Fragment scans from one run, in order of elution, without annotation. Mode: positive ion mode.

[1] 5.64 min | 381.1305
- +++ (> 50 %): 381.1357
- ++ (10–50 %): 174.1457 194.9530 216.1268 223.0282 231.1339 251.1734 259.9920 262.0410 299.2347 317.2166 339.1597 343.1416 379.1911

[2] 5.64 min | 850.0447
- +++ (> 50 %): 807.9934
- ++ (10–50 %): 175.9948 270.9060 293.2030 299.9335 392.9865 451.9547 461.9917 604.3453 713.2943 808.0821 808.2015 808.9973 850.0432

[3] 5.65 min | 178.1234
- +++ (> 50 %): 178.1252
- ++ (10–50 %): 119.0469 139.0229
- + (≤ 10 %): 132.9452

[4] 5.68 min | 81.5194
- +++ (> 50 %): 79.0178 79.5198

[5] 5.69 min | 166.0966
- +++ (> 50 %): 120.0807 124.0886 166.0945
- ++ (10–50 %): 80.9461 84.9600 103.0546 107.0520 124.0346 125.0951 125.9873 139.1237 143.9934 149.0609 151.0088

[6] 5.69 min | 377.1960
- +++ (> 50 %): 124.0368 297.2386 298.2405 299.2279 316.2614 331.2545
- ++ (10–50 %): 157.9711 238.1801 240.9400 269.0117 296.8907 299.7990 335.1786 337.0941

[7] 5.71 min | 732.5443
- +++ (> 50 %): 117.0908 732.5403
- ++ (10–50 %): 131.0709 173.1530 175.1342 211.1670 215.1752 232.1960 233.1704 267.1175 291.1609 291.2113 495.1413 715.5129

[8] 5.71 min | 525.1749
- +++ (> 50 %): 99.0818 109.0979 133.0873 199.1667 228.1877 249.0577 342.6867 343.1358 345.2379 348.1880 358.1171 399.1914 483.9741 523.2345

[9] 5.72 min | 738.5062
- +++ (> 50 %): 399.1876 738.5073
- ++ (10–50 %): 155.1431 193.0950 199.1246 223.1322 234.1751 275.0378 367.2520 445.2017 457.2486 487.8477 734.5465 735.4974

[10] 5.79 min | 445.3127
- +++ (> 50 %): 445.3114
- ++ (10–50 %): 363.3134 443.2119
- + (≤ 10 %): 149.1288 195.1224 239.1721 301.2084 319.2151 320.1158 337.0430 363.1567 364.3130 381.1529 443.2894

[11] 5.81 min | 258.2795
- +++ (> 50 %): 258.2798
- ++ (10–50 %): 97.0639 134.0867 143.0669 151.9678 158.0285 161.1348 184.0707 185.2133 197.8502 231.9354 240.2721
- + (≤ 10 %): 202.7822

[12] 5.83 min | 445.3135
- +++ (> 50 %): 445.3125
- ++ (10–50 %): 302.2130 363.3081 381.1632 443.2007 443.3080
- + (≤ 10 %): 149.1336 195.1292 315.0216 331.2109 342.2560 363.2550 398.7846 443.2717

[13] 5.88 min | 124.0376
- +++ (> 50 %): 95.0493 100.0318 107.0704 124.0369

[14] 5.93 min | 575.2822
- +++ (> 50 %): 575.2792
- ++ (10–50 %): 151.1138 161.1197 177.1120 179.0539 218.9149 239.0891 249.1078 287.1538 311.2543 343.2314 351.1318 455.3309 495.3814

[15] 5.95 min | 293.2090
- +++ (> 50 %): 75.0464 293.2062
- ++ (10–50 %): 142.9386 150.1015 167.0681 173.1189 175.0257 235.9520 249.1016 253.2286 257.2078 275.1989 277.1782 288.1499

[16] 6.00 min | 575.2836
- +++ (> 50 %): 575.2826
- ++ (10–50 %): 455.3333 495.3885
- + (≤ 10 %): 124.9972 133.0838 233.0752 239.1413 251.1828 265.0985 301.2773 373.1112 429.7146 507.5503 566.9377

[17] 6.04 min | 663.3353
- +++ (> 50 %): 663.3352
- ++ (10–50 %): 543.3846
- + (≤ 10 %): 125.0195 228.2117 323.2462 365.2851 367.2668 414.2147 544.3871 544.4415 561.3912 563.3978 577.1456 613.7548

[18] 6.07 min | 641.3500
- +++ (> 50 %): 561.3988
- ++ (10–50 %): 135.0784 159.1075 178.1189 241.0357 247.1664 333.1603 542.3377 561.4758 561.4896 562.4000 562.4644 563.3925 570.0518

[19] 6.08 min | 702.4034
- +++ (> 50 %): 605.4224 606.4304
- ++ (10–50 %): 301.2015 621.4043
- + (≤ 10 %): 114.1466 133.0896 277.1021 337.2329 432.8150 457.2278 530.9542 605.5106 646.3297 655.2498

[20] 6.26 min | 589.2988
- +++ (> 50 %): 589.2989
- ++ (10–50 %): 133.0859 469.3518 509.4043
- + (≤ 10 %): 102.0701 178.1109 239.0841 327.2004 361.7451 365.1372 509.3393 510.3443 510.4084 587.4261

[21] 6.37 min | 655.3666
- +++ (> 50 %): 575.4123
- ++ (10–50 %): 576.4148
- + (≤ 10 %): 157.1254 177.1192 181.0920 213.0866 252.1827 357.1399 554.4353 561.3986 572.4733 575.5043 577.4192 607.3842

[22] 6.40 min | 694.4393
- +++ (> 50 %): 133.0842 614.4791 615.4788
- ++ (10–50 %): 89.0569 117.0899 127.1453 200.7944 325.1684 345.2122 545.2675 597.4553 598.4775 617.5007 633.3210

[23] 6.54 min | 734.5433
- +++ (> 50 %): 115.1119 117.0910 173.0824 175.1327 233.1786 255.2276 291.2188
- ++ (10–50 %): 122.8993 159.1377 174.1593 203.1647 231.1966 560.3074 634.4600

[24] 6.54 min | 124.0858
- +++ (> 50 %): 124.0872
- ++ (10–50 %): 82.9436

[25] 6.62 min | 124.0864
- +++ (> 50 %): 124.0870
- ++ (10–50 %): 122.8661 123.0788 123.0998 124.0353

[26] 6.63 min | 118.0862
- +++ (> 50 %): 118.0866
- ++ (10–50 %): 91.0572

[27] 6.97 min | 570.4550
- +++ (> 50 %): 133.0854 570.4543
- ++ (10–50 %): 125.0951 135.1061 177.1111 217.0659 255.1587 265.1685 327.2112 343.0179 426.2293 505.3538 553.4355 554.4622

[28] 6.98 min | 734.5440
- +++ (> 50 %): 115.1117 117.0912
- ++ (10–50 %): 115.0787 159.1431 173.1534 174.1429 175.1325 231.1926 233.1740 291.2185 407.3044 523.3823 550.8518 581.4255

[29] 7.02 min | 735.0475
- +++ (> 50 %): 115.1109 117.0907 175.1330
- ++ (10–50 %): 87.0424 99.0798 115.0756 173.1531 174.1431 231.1940 233.1741 291.2190 349.2554 367.2683 407.2931

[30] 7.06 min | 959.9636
- +++ (> 50 %): 959.9678
- ++ (10–50 %): 107.0480 172.1344 237.1384 323.1428 324.9212 338.1134 435.8063 439.9827 471.0861 720.2668 726.3937 871.1440 958.0360

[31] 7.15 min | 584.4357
- +++ (> 50 %): 173.1532 584.4363
- ++ (10–50 %): 115.1111 157.1053 173.0954 191.1607 222.1859 231.1914 273.0928 289.2289 347.2834 497.3730 527.4193 567.3922

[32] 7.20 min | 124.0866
- +++ (> 50 %): 124.0866
- ++ (10–50 %): 108.0478

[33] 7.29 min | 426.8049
- +++ (> 50 %): 99.0801 157.1224 206.1399
- ++ (10–50 %): 81.0304 99.0976 158.1561 177.0328 215.1639 245.1081 248.9855 273.2111 324.3251 371.2448 407.3013

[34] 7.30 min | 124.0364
- +++ (> 50 %): 124.0371
- ++ (10–50 %): 99.9703

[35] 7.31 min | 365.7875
- +++ (> 50 %): 81.0302 115.1135 117.0916 173.1526
- ++ (10–50 %): 81.0713 99.0798 101.0644 101.0980 115.1284 117.1121 175.1703 185.1295 231.2009 233.1743

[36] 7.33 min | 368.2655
- +++ (> 50 %): 115.1106 173.1539 231.1954
- ++ (10–50 %): 81.0288 101.0966 117.0888 162.0599 176.1400 185.1350 233.1751 234.1783 310.2384 313.2885 352.2542

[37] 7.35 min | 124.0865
- +++ (> 50 %): 124.0883
- ++ (10–50 %): 123.0404 123.0934 123.9240 124.0375

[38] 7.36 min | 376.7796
- +++ (> 50 %): 81.0315 115.1102 157.1055 173.1542 231.1947 307.2381
- ++ (10–50 %): 175.0416 175.1284 203.1108 214.1559 232.0932 243.1825 262.1571 301.2121

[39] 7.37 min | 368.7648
- +++ (> 50 %): 99.0819 115.1125 118.0955 173.1539 273.1555
- ++ (10–50 %): 176.1348 185.1324 197.1130 202.9750 212.9707 233.1756 268.2723 292.2306 335.9312

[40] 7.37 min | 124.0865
- +++ (> 50 %): 124.0875
- ++ (10–50 %): 123.0757 123.9649 124.0378
- + (≤ 10 %): 123.0894 124.1675

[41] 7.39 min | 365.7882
- +++ (> 50 %): 115.1130 117.0916 173.1504 175.1332
- ++ (10–50 %): 81.0307 109.9906 115.0298 157.1229 177.1466 181.9545 249.1990 289.2410 291.2290 309.1085

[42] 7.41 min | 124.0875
- +++ (> 50 %): 124.0874
- ++ (10–50 %): 123.0860 123.8377 124.0369
- + (≤ 10 %): 122.9941

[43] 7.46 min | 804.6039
- +++ (> 50 %): 804.6042
- ++ (10–50 %): 91.0761 117.0898 131.0716 133.0877 173.1587 177.1110 178.1190 285.2820 677.4888 787.5835
- + (≤ 10 %): 127.1489 224.1697 243.1822

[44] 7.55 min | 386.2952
- +++ (> 50 %): 117.0903 175.1327
- ++ (10–50 %): 101.0961 115.1122 173.1525 233.1759 291.2143
- + (≤ 10 %): 101.1123 116.1161 118.0923 176.1365 309.2345 349.2582 384.1926

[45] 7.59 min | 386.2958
- +++ (> 50 %): 117.0909 175.1328
- ++ (10–50 %): 108.0860 115.0748 115.1119 173.1539 233.1758
- + (≤ 10 %): 99.0813 101.0952 118.0947 166.1314 251.1846 291.2177 349.2566

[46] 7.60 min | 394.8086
- +++ (> 50 %): 115.1119 117.0911 173.1508
- ++ (10–50 %): 81.0294 175.1323 231.1939 233.1759 291.2132
- + (≤ 10 %): 115.0755 116.1141 135.1037 193.1419 203.1626 289.2404

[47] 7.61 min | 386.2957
- +++ (> 50 %): 117.0912
- ++ (10–50 %): 99.0801 115.0763 115.1119 118.0924 173.1541 175.1335 233.1744 368.3897
- + (≤ 10 %): 101.0966 116.1169 176.1379 291.2183 349.2608

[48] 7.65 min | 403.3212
- +++ (> 50 %): 115.1105 173.1525
- ++ (10–50 %): 81.0317 95.0843 117.0905 135.8697 171.1397 175.1363 177.1147 185.1346 231.1959 272.2000 289.2367 309.1887

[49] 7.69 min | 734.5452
- +++ (> 50 %): 115.1107 117.0905 173.1537 233.1770
- ++ (10–50 %): 115.0740 116.1144 118.0941 157.1220 175.1322 176.1400 203.1642 231.1948 291.2169 483.3608

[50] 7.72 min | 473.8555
- +++ (> 50 %): 157.1221
- ++ (10–50 %): 81.0295 99.0804 101.0948 115.0753 117.0900 158.1251 175.1320 177.1194 215.1640 231.1610 233.1741 291.2191 471.3693

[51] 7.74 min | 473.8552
- +++ (> 50 %): 157.1221
- ++ (10–50 %): 81.0302 99.0800 101.0960 115.0761 117.0909 158.1244 175.1337 206.1423 215.1642 233.1774 273.2062 290.7267 291.2191

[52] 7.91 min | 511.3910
- +++ (> 50 %): 99.0806 117.0892 157.1223 206.1403
- ++ (10–50 %): 81.0297 115.0751 158.1255 177.1192 215.1637 235.1618 264.1820 291.2208 389.2891 493.4060

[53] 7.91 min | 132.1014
- +++ (> 50 %): 86.0960 132.1041
- ++ (10–50 %): 97.0757 116.9716
- + (≤ 10 %): 108.9609

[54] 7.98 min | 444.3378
- +++ (> 50 %): 117.0915
- ++ (10–50 %): 115.0750 115.1119 173.1537 175.1339 233.1756
- + (≤ 10 %): 99.0806 101.0954 118.0936 137.1059 176.1382 234.1760 291.2188 425.3127

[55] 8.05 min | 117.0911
- +++ (> 50 %): 101.4005

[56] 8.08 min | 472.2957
- +++ (> 50 %): 115.1115 472.3011
- ++ (10–50 %): 117.0879 161.0117 173.1533 175.1337 189.0065 207.0191 247.0500 249.0353 249.0607 280.1784 309.1221 423.1854

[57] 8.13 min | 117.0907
- +++ (> 50 %): 116.0703 117.0403

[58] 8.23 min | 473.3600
- +++ (> 50 %): 115.1119 117.0915 175.1339
- ++ (10–50 %): 173.1545 233.1759
- + (≤ 10 %): 99.0808 101.0959 108.0853 115.0757 118.0947 176.1360 234.1796 291.2179 349.2587

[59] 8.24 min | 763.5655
- +++ (> 50 %): 115.1119 117.0913 173.1538 175.1327
- ++ (10–50 %): 101.0963 115.0755 174.1568 231.1944 233.1771 261.2083 291.2197 349.2595 407.3069 541.3937

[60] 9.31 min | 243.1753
- +++ (> 50 %): 242.2842
- ++ (10–50 %): 242.3217 243.2861

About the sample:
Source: Homo sapiens
Instrument: maXis
Run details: clinical group: healthy; time: week 5; treatment: common beauty products applied; material: skin swab, Armpit; method: C18 positive ESI, maXis Q-TOF
Title: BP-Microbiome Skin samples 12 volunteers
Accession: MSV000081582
